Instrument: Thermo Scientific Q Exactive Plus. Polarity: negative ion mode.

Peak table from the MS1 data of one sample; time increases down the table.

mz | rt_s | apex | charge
374.173 | 480 | 1.1e5 | 1
429.177 | 480 | 3.7e5 | 1
557.261 | 480 | 1.6e5 | 1
749.404 | 481 | 3.6e5 | 1
441.309 | 481 | 1.1e5 | 1
485.167 | 482 | 1.1e6 | 1
331.010 | 482 | 1.2e5 | 1
237.062 | 483 | 6.2e5 | 1
609.147 | 483 | 1.9e5 | 1
238.073 | 483 | 1.3e5 | -
300.058 | 483 | 1.3e5 | -
284.068 | 483 | 1.4e5 | 1
303.051 | 484 | 1.2e5 | 1
341.125 | 484 | 8.2e5 | 1
363.182 | 484 | 7.4e5 | 1
167.072 | 484 | 7.4e5 | 1
380.993 | 484 | 1.9e5 | 1
146.966 | 485 | 4.5e5 | -
387.130 | 485 | 2.2e5 | 1
842.474 | 485 | 1.1e5 | 1
839.463 | 485 | 1.4e5 | 1
732.325 | 486 | 8.3e5 | 1
401.109 | 486 | 1.4e5 | 1
573.105 | 487 | 4.0e5 | 1
287.612 | 487 | 1.8e5 | 2
95.056 | 487 | 1.4e5 | -
872.523 | 487 | 3.0e5 | 1
146.966 | 488 | 4.9e5 | -
429.177 | 488 | 2.8e5 | 1
356.208 | 488 | 1.7e5 | 1
609.147 | 488 | 1.1e5 | -
145.087 | 488 | 1.5e5 | -
869.512 | 489 | 6.7e5 | 1
676.338 | 489 | 2.8e5 | 1
146.966 | 490 | 5.0e5 | -
389.092 | 490 | 2.2e5 | 1
295.610 | 490 | 1.3e5 | 2
793.432 | 491 | 3.0e5 | 1
419.135 | 492 | 1.2e5 | 1
657.277 | 492 | 6.6e5 | 1
670.296 | 492 | 1.1e5 | 2
377.161 | 493 | 3.2e5 | 1
364.032 | 493 | 1.6e5 | 1
386.013 | 493 | 1.4e5 | 1
369.023 | 494 | 1.7e5 | 1
603.079 | 494 | 1.1e5 | -
296.617 | 494 | 2.4e5 | 2
252.573 | 494 | 2.1e5 | -
354.193 | 495 | 2.5e5 | 1
733.308 | 495 | 1.4e5 | 1
883.491 | 495 | 1.2e5 | 1
916.551 | 495 | 2.6e5 | 1
527.251 | 495 | 1.6e5 | 1
99.948 | 495 | 1.3e5 | -
288.620 | 495 | 1.2e5 | -
335.162 | 496 | 1.4e5 | 1
243.124 | 497 | 3.1e5 | 1
609.147 | 497 | 1.1e5 | 1
373.187 | 499 | 5.1e5 | 1
469.267 | 499 | 2.3e5 | 1
863.386 | 499 | 2.2e5 | 1
419.192 | 499 | 2.1e5 | 1
677.304 | 499 | 1.9e5 | 2
340.214 | 499 | 1.4e5 | 1
355.104 | 500 | 8.2e5 | 1
203.129 | 500 | 1.3e5 | -
913.540 | 500 | 5.7e5 | 1
146.966 | 500 | 5.4e5 | -
837.483 | 500 | 3.0e5 | 1
513.235 | 500 | 1.3e5 | 1
380.027 | 501 | 3.1e5 | 1
385.018 | 501 | 1.3e5 | 1
112.986 | 502 | 1.0e6 | -
269.046 | 502 | 9.9e5 | 1
385.151 | 502 | 8.4e5 | 1
839.457 | 502 | 4.5e5 | 1
419.202 | 502 | 1.5e5 | 2
575.272 | 502 | 8.3e5 | 2
641.293 | 503 | 3.0e5 | 2
431.156 | 503 | 4.0e5 | 1
463.256 | 503 | 2.6e5 | 1
960.562 | 503 | 2.5e5 | 1
104.840 | 503 | 1.3e5 | -
927.520 | 503 | 1.2e5 | 1
238.078 | 504 | 1.1e5 | -
579.136 | 504 | 1.1e5 | 1
445.191 | 505 | 2.9e5 | 1
241.145 | 505 | 1.5e5 | 1
289.072 | 506 | 2.4e5 | 1
957.550 | 506 | 5.6e5 | 1
319.192 | 506 | 4.8e5 | 1
643.314 | 506 | 1.2e5 | 1
287.057 | 507 | 6.6e5 | 1
613.287 | 507 | 5.5e5 | 1
413.088 | 507 | 1.6e5 | 1
137.025 | 508 | 2.9e5 | 1
525.235 | 508 | 2.2e5 | 1
445.136 | 508 | 1.7e5 | 1
677.282 | 509 | 3.6e5 | 1
560.266 | 509 | 2.7e5 | 2
881.512 | 509 | 2.5e5 | 1
301.036 | 510 | 3.4e5 | 1
806.418 | 510 | 2.7e5 | 1
494.094 | 510 | 2.3e5 | 1
273.171 | 510 | 1.1e5 | 1
911.560 | 510 | 1.2e6 | 1
499.086 | 510 | 1.1e5 | 1
407.171 | 510 | 1.1e5 | 1
510.089 | 511 | 7.6e5 | 1
493.099 | 511 | 4.3e5 | -
253.065 | 511 | 2.2e5 | 2
1004.589 | 511 | 1.7e5 | 1
109.732 | 511 | 1.1e5 | -
439.161 | 512 | 4.8e5 | 1
431.193 | 512 | 1.2e5 | 1
971.530 | 512 | 1.1e5 | 1
288.620 | 512 | 8.7e5 | 2
211.025 | 512 | 3.0e5 | 1
1001.578 | 514 | 4.6e5 | 1
146.966 | 514 | 5.6e5 | -
363.182 | 514 | 3.0e5 | 1
445.191 | 514 | 1.6e5 | -
363.073 | 515 | 1.1e5 | 1
530.280 | 515 | 3.4e5 | 1
317.067 | 516 | 1.1e6 | 1
559.276 | 516 | 1.7e5 | 1
825.321 | 516 | 1.1e5 | 1
399.130 | 517 | 7.3e5 | 1
429.177 | 517 | 7.1e5 | 1
703.319 | 517 | 2.9e5 | 1
925.541 | 517 | 2.4e5 | 1
657.313 | 517 | 1.7e5 | 1
243.034 | 517 | 1.7e5 | 1
873.488 | 518 | 3.0e5 | 1
955.571 | 518 | 1.1e6 | 1
758.432 | 518 | 3.3e5 | 1
466.292 | 518 | 1.9e5 | 1
1048.617 | 518 | 1.9e5 | 1
443.175 | 518 | 1.4e5 | 1
475.182 | 519 | 6.9e5 | 1
146.966 | 519 | 5.8e5 | -
582.279 | 519 | 7.7e5 | 2
501.198 | 519 | 2.1e5 | 1
655.289 | 520 | 1.2e5 | 2
255.114 | 520 | 2.5e5 | 1
343.086 | 520 | 2.2e5 | 1
729.328 | 521 | 1.4e5 | 1
351.066 | 521 | 1.3e5 | 1
273.171 | 521 | 1.2e5 | 1
677.283 | 521 | 8.0e5 | 1
674.322 | 521 | 1.4e5 | 1
819.369 | 522 | 3.4e5 | 1
489.162 | 522 | 1.8e5 | 1
526.361 | 522 | 1.1e5 | 1
367.013 | 523 | 7.1e5 | 1
146.966 | 523 | 5.9e5 | -
494.094 | 523 | 1.8e5 | 1
1045.606 | 524 | 4.1e5 | 1
428.193 | 524 | 1.4e5 | -
365.197 | 524 | 2.7e5 | 1
969.551 | 524 | 2.0e5 | 1
411.203 | 524 | 2.0e5 | 1
317.151 | 525 | 6.0e5 | 1
806.418 | 525 | 2.3e5 | 1
1092.624 | 525 | 1.3e5 | 1
999.599 | 526 | 8.2e5 | 1
480.297 | 526 | 2.5e5 | 1
1135.578 | 526 | 1.8e5 | 1
415.104 | 527 | 2.6e5 | 1
466.292 | 527 | 2.5e5 | 1
832.372 | 527 | 2.6e5 | 2
560.266 | 528 | 3.9e5 | 2
343.213 | 528 | 3.2e5 | 1
459.170 | 528 | 2.5e5 | 1
341.118 | 528 | 1.2e5 | 1
296.617 | 529 | 8.6e5 | 2
340.213 | 529 | 2.3e5 | 1
415.173 | 529 | 1.3e5 | 1
473.203 | 530 | 6.3e5 | 1
413.088 | 530 | 2.6e5 | 1
351.018 | 530 | 1.9e5 | 1
363.179 | 530 | 1.3e5 | 1
443.156 | 530 | 6.4e5 | 1
530.280 | 530 | 1.3e5 | 1
1089.613 | 531 | 3.8e5 | 1
331.130 | 531 | 3.0e5 | 1
257.130 | 531 | 1.5e5 | 1
255.114 | 531 | 1.5e5 | 1
677.303 | 531 | 2.3e5 | 2
837.441 | 531 | 1.9e5 | -
765.358 | 531 | 1.7e5 | 1
443.175 | 532 | 3.4e5 | 1
214.880 | 532 | 2.2e5 | -
1013.579 | 532 | 2.0e5 | 1
596.277 | 532 | 1.8e5 | 2
199.098 | 532 | 1.3e5 | 1
1136.651 | 532 | 1.2e5 | 1
519.209 | 532 | 9.6e5 | 1
1043.627 | 532 | 7.2e5 | 1
338.198 | 532 | 5.0e5 | 1
